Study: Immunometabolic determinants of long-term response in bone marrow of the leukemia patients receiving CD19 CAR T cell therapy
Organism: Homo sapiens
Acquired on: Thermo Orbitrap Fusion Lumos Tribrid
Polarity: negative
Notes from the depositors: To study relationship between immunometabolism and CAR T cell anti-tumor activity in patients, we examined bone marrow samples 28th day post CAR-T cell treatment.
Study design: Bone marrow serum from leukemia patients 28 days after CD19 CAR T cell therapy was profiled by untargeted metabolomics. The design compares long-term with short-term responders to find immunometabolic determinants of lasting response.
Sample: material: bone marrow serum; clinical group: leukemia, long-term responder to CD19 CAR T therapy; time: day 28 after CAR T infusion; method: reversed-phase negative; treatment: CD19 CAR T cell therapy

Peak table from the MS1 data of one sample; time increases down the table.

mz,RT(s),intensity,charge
253.8575,780,3.7e5,-
208.8698,780,3.7e5,-
745.6183,780,3.6e5,-
711.6497,780,3.5e5,-
150.9164,780,3.4e5,-
934.5780,780,3.4e5,-
196.9218,780,3.1e5,-
760.6491,780,3.1e5,-
937.0736,780,2.7e5,-
781.6324,780,2.7e5,-
416.7861,780,2.5e5,-
596.6918,780,2.3e5,-
762.6459,780,2.3e5,-
462.7913,780,2.3e5,-
860.5777,780,2.3e5,-
1085.5024,780,2.3e5,1
827.6374,780,2.3e5,-
699.6829,780,2.2e5,2
1012.0385,780,1.8e5,-
701.6803,780,1.7e5,-
597.6883,780,1.7e5,-
715.6419,781,1.3e6,1
713.6457,781,1.3e6,-
712.6478,781,7.6e5,-
862.5734,781,6.5e5,-
347.8500,781,5.9e5,-
747.6141,781,3.4e5,1
207.8721,781,3.3e5,-
782.6314,781,3.0e5,1
629.6876,781,2.9e5,-
938.0712,781,2.6e5,-
761.6469,781,2.5e5,-
759.6514,781,2.5e5,-
193.9316,781,2.1e5,-
977.5651,781,2.0e5,-
190.9272,781,6.7e5,-
487.7875,781,4.7e5,-
746.6159,781,3.9e5,-
494.7621,781,3.0e5,-
630.6856,781,2.7e5,-
288.8366,781,2.1e5,-
295.8659,781,2.1e5,-
251.8620,782,9.2e5,-
484.7737,782,6.6e5,-
313.8628,782,5.8e5,-
974.4914,782,2.9e5,-
744.6208,782,2.5e5,-
463.7892,782,2.2e5,-
286.8653,782,2.0e5,-
314.8606,782,1.3e6,-
456.8368,782,8.2e5,-
455.8384,782,7.7e5,-
633.7028,782,6.3e5,-
119.9263,782,6.1e5,-
634.7006,782,5.2e5,1
146.9372,782,4.8e5,-
457.8355,782,4.7e5,-
605.7661,782,4.3e5,-
975.4908,782,4.0e5,1
254.8755,782,3.8e5,-
270.8704,782,3.5e5,-
606.7646,782,3.1e5,1
309.9052,782,3.1e5,-
603.7695,782,3.0e5,-
454.8405,782,2.9e5,-
486.7702,782,2.6e5,-
417.7838,782,2.5e5,-
359.8454,782,2.3e5,-
953.5061,782,2.2e5,-
754.6946,782,2.2e5,-
341.8820,782,2.0e5,-
158.9786,783,9.2e5,-
306.9094,783,6.7e5,-
495.7603,783,5.3e5,-
604.7678,783,4.4e5,-
308.9069,783,4.4e5,-
105.9470,783,4.2e5,-
458.8339,783,2.6e5,-
263.9171,783,2.6e5,-
243.9091,784,3.6e5,-
130.9836,784,1.9e5,-
620.7450,785,8.4e5,-
940.1140,785,8.0e5,1
394.8342,785,7.9e5,-
347.8300,785,6.8e5,-
621.7430,785,6.4e5,-
619.7469,785,6.2e5,-
334.8237,785,5.9e5,-
622.7416,785,4.5e5,-
939.1162,785,4.4e5,-
395.8325,785,2.8e5,-
732.1634,785,2.8e5,-
137.8924,785,2.5e5,-
139.9081,785,2.3e5,-
1090.0421,785,2.0e5,-
688.7330,785,1.8e5,-
312.9919,785,1.7e5,-
345.8342,785,1.1e6,-
790.1872,785,7.5e5,-
540.8011,785,7.3e5,1
470.8179,785,6.3e5,-
539.8037,785,5.3e5,-
324.8826,785,5.3e5,-
279.8946,785,4.9e5,-
860.1715,785,3.7e5,-
364.8428,785,2.9e5,-
453.8432,785,2.7e5,-
731.1642,785,2.4e5,-
547.7419,785,2.3e5,-
152.9968,785,2.0e5,-
240.9909,785,2.0e5,-
579.0279,785,1.8e5,-
202.9937,785,1.7e5,-
197.9037,785,1.7e5,-
348.8282,786,3.5e5,-
390.8730,786,3.3e5,-
922.1425,786,3.2e5,-
921.1437,786,2.6e5,-
452.8451,786,2.0e5,-
475.8091,786,1.7e5,-
773.2136,787,7.7e5,1
583.2335,787,7.6e5,-
772.2145,787,5.0e5,-
621.3054,787,4.7e5,1
304.9143,787,4.4e5,-
859.1729,787,3.5e5,-
391.8720,787,3.5e5,-
337.8618,787,2.9e5,-
229.9160,787,2.8e5,-
384.8057,787,2.2e5,-
223.0000,787,2.1e5,-
274.9952,787,2.0e5,-
371.0145,787,2.0e5,-
388.8420,787,2.0e5,-
597.0186,787,2.0e5,-
428.9996,787,2.0e5,-
521.1832,787,1.9e5,-
381.8108,787,1.9e5,-
336.8035,787,1.8e5,-
286.9953,787,1.7e5,-
146.9612,787,5.9e5,-
382.8089,787,5.4e5,-
355.0201,787,2.3e5,-
209.0041,787,2.2e5,-
336.9926,787,2.0e5,-
250.9948,787,1.8e5,-
443.0157,787,1.7e5,-
352.8655,788,3.7e5,-
419.0143,788,1.7e5,-
642.2569,788,8.4e5,-
582.2354,788,3.4e5,-
584.2348,788,2.7e5,-
861.1707,788,2.3e5,-
1137.5892,788,2.1e5,-
617.3658,788,1.8e5,-
262.9945,788,1.8e5,-
377.0054,788,1.8e5,-
301.0114,788,1.8e5,-
629.0251,788,1.7e5,-
1183.5950,789,3.2e5,-
1165.6208,789,2.2e5,-
146.9875,789,1.9e5,-
329.0045,789,1.7e5,-
440.9991,789,1.7e5,-
256.2364,790,3.0e5,-
547.0215,790,2.4e5,-
273.0166,790,2.2e5,-
762.5082,790,2.2e5,-
487.0214,790,2.1e5,-
529.0316,790,2.0e5,-
513.0184,790,2.0e5,-
317.0050,790,1.9e5,-
284.9977,790,1.9e5,-
453.0181,790,1.8e5,-
381.0177,790,1.8e5,-
519.0280,790,1.8e5,-
535.0222,790,1.7e5,-
557.0252,790,1.7e5,-
850.5606,790,1.3e6,1
852.5752,790,1.2e6,1
711.2428,790,1.1e6,1
854.5905,790,1.1e6,-
803.5640,790,8.3e5,-
832.6019,790,7.4e5,-
481.2578,790,6.6e5,1
1138.5875,790,5.6e5,1
824.5455,790,5.0e5,1
801.5485,790,4.8e5,-
616.3627,790,4.5e5,-
613.2638,790,4.1e5,1
876.5764,790,2.9e5,-
1321.8929,790,2.8e5,1
188.9979,790,2.5e5,-
383.0145,790,2.2e5,-
802.1935,790,2.1e5,-
431.0157,790,2.1e5,-
841.2016,790,2.0e5,-
135.0858,790,2.0e5,-
365.0240,790,2.0e5,-
437.0240,790,1.9e5,-
329.1607,790,1.8e5,-
504.3094,790,1.8e5,-
127.0012,790,1.8e5,-
171.0073,790,1.7e5,-
415.0211,790,1.7e5,-
229.0094,790,1.7e5,-
710.2440,791,7.2e5,-
856.6053,791,4.3e5,1
1184.5947,791,3.0e5,1
744.5551,791,3.0e5,-
654.3122,791,2.7e5,-
757.2446,791,2.3e5,1
273.1342,791,2.0e5,-
257.0049,791,1.8e5,-
115.0746,791,1.8e5,-
159.0663,791,1.7e5,-
1103.6505,791,5.2e5,1
351.8674,791,3.2e5,-
770.5708,791,2.5e5,1
742.5394,791,2.1e5,-
800.5450,792,1.0e6,-
745.5517,792,7.5e5,1
508.3407,792,5.6e5,1
855.5948,792,4.7e5,-
719.5352,792,4.6e5,1
483.3182,792,3.3e5,-
135.0825,792,3.1e5,-
435.2522,792,2.8e5,-
324.8707,792,2.4e5,-
409.2363,792,2.4e5,-
756.2470,792,2.2e5,-
1176.5909,792,2.1e5,-
161.0456,792,1.9e5,-
894.5482,792,1.7e5,-
540.2921,793,1.1e6,1
727.2649,793,8.8e5,1
564.3309,793,5.6e5,1
173.0455,793,5.6e5,-
232.9320,793,4.3e5,-
238.0775,793,4.0e5,-
584.3572,793,3.7e5,1
189.9316,793,3.7e5,-
738.2762,793,3.2e5,-
145.9417,793,3.1e5,-
464.3148,793,3.0e5,-
540.2542,793,2.4e5,-
363.8760,793,2.3e5,-
833.6074,793,2.1e5,-
774.5301,793,2.1e5,-
287.1136,793,2.0e5,-
685.5289,793,1.8e5,-
612.2616,793,1.0e6,-
681.2592,793,9.5e5,1
457.2366,793,5.2e5,1
569.3640,793,5.2e5,1
676.3062,793,3.6e5,1
231.0874,793,3.6e5,-
773.5821,793,3.2e5,1
687.5451,793,3.1e5,-
245.1030,793,2.9e5,-
749.2463,793,2.7e5,3
1025.6345,793,2.3e5,-
224.0619,794,4.0e5,-
248.0800,794,3.5e5,-
242.9435,794,2.4e5,-
229.9372,794,1.9e5,-
259.1185,794,1.8e5,-
187.9418,794,1.1e6,-
540.3701,794,5.1e5,-
178.2995,794,3.3e5,-
590.3469,794,2.6e5,-
323.8729,794,2.2e5,-
779.2302,794,2.2e5,-
157.9313,794,2.1e5,-
855.6592,794,1.9e5,-
362.8754,795,7.2e5,-
178.2953,795,6.2e5,-
557.3210,795,4.1e5,-
232.9518,795,3.3e5,-
143.0714,795,2.4e5,-
280.9381,796,3.3e5,-
215.0924,796,3.3e5,-
129.9363,796,7.7e5,-
173.9262,796,5.7e5,-
184.9504,796,4.5e5,-
254.9390,796,2.4e5,-
630.3014,796,2.2e5,-
299.9192,797,3.3e5,-
203.9367,797,2.9e5,-
306.9377,797,1.8e5,-
204.9565,798,1.1e6,-
1061.6787,798,9.7e5,1
158.9512,798,2.9e5,-
556.3176,798,7.5e5,-
714.2779,798,4.2e5,-
178.9574,798,3.8e5,-
326.1878,798,2.9e5,-
558.3158,798,2.8e5,-
288.6196,798,2.7e5,-
638.2771,799,2.9e5,-
696.3049,799,2.3e5,-
707.2747,799,2.1e5,1
634.3344,800,9.1e5,1
256.9551,800,8.8e5,-
281.2484,800,3.8e5,-
715.2773,800,3.4e5,1
580.2347,800,3.3e5,1
708.2435,800,2.3e5,-
1087.6942,800,2.6e5,1
686.2601,801,8.2e5,-
640.2562,801,7.9e5,1
349.8669,801,3.6e5,-
136.9836,801,2.8e5,-
685.2545,802,9.8e5,-
110.9844,802,1.7e5,-
338.8592,803,8.3e5,-
711.2698,803,8.1e5,-
128.9749,803,7.4e5,-
712.2757,803,7.1e5,1
666.2720,803,6.8e5,1
625.2325,803,2.5e5,1
687.2638,803,2.3e5,-
289.8856,803,2.2e5,-
734.2591,803,2.2e5,-
651.2486,803,2.0e5,-
606.2505,803,1.8e5,-
619.2896,803,8.3e5,1
326.9034,803,1.8e5,-
310.8551,804,3.0e5,-
335.8911,804,2.9e5,-
329.8283,804,2.5e5,-
181.8976,804,2.0e5,-
136.8629,804,7.9e5,-
339.8571,804,5.9e5,-
138.9069,804,3.0e5,-
240.9109,804,2.1e5,-
181.9769,804,2.0e5,-
523.7745,804,2.0e5,-
182.8967,805,3.9e5,-
187.9288,805,2.5e5,-
170.8709,806,8.0e5,-
152.9786,806,4.0e5,-
340.8357,806,3.6e5,-
180.8997,806,1.2e6,-
136.9098,806,8.8e5,-
126.8810,806,8.0e5,-
164.8361,806,1.9e5,-
521.7739,807,5.2e5,1
188.9331,807,4.1e5,-
334.8635,807,3.3e5,-
335.8619,807,2.7e5,-
231.8712,807,2.7e5,-
386.8410,807,2.6e5,-
482.7895,807,2.9e5,-
420.8415,808,3.9e5,-
484.7898,808,2.0e5,-
233.9308,808,8.1e5,-
320.8866,808,7.1e5,-
453.7868,808,5.5e5,1
172.8679,808,4.8e5,-
375.8434,808,4.3e5,-
309.8567,808,3.6e5,-
144.9432,808,3.6e5,-
321.8722,808,2.7e5,-
385.8332,808,2.6e5,-
237.9304,808,2.5e5,-
356.8305,808,2.4e5,-
379.1902,808,2.1e5,-
437.8145,808,1.9e5,-
456.7862,808,1.8e5,-
599.7174,808,1.8e5,-
304.9091,808,1.7e5,-
178.9778,809,7.8e5,-
498.7842,809,7.3e5,1
123.9464,809,6.3e5,-
209.9268,809,6.3e5,-
326.8301,809,6.1e5,1
160.8421,809,6.1e5,-
285.9084,809,5.7e5,-
128.8781,809,5.4e5,-
162.8391,809,5.3e5,-
365.8842,809,3.5e5,-
207.9186,809,3.4e5,-
434.1432,809,2.9e5,-
105.9359,809,2.6e5,-
466.8171,809,2.4e5,-
183.9132,809,2.2e5,-
496.7891,809,2.1e5,-
472.8338,809,2.0e5,-
443.8314,809,1.9e5,-
263.8660,809,1.7e5,-
566.7715,809,1.7e5,-
143.9355,810,1.8e5,-
229.8743,810,6.6e5,-
305.8608,810,3.5e5,-
348.8593,810,1.9e5,-
297.9011,810,1.9e5,-
404.8465,810,1.8e5,-
197.8898,811,4.3e5,-
258.9157,811,4.0e5,-
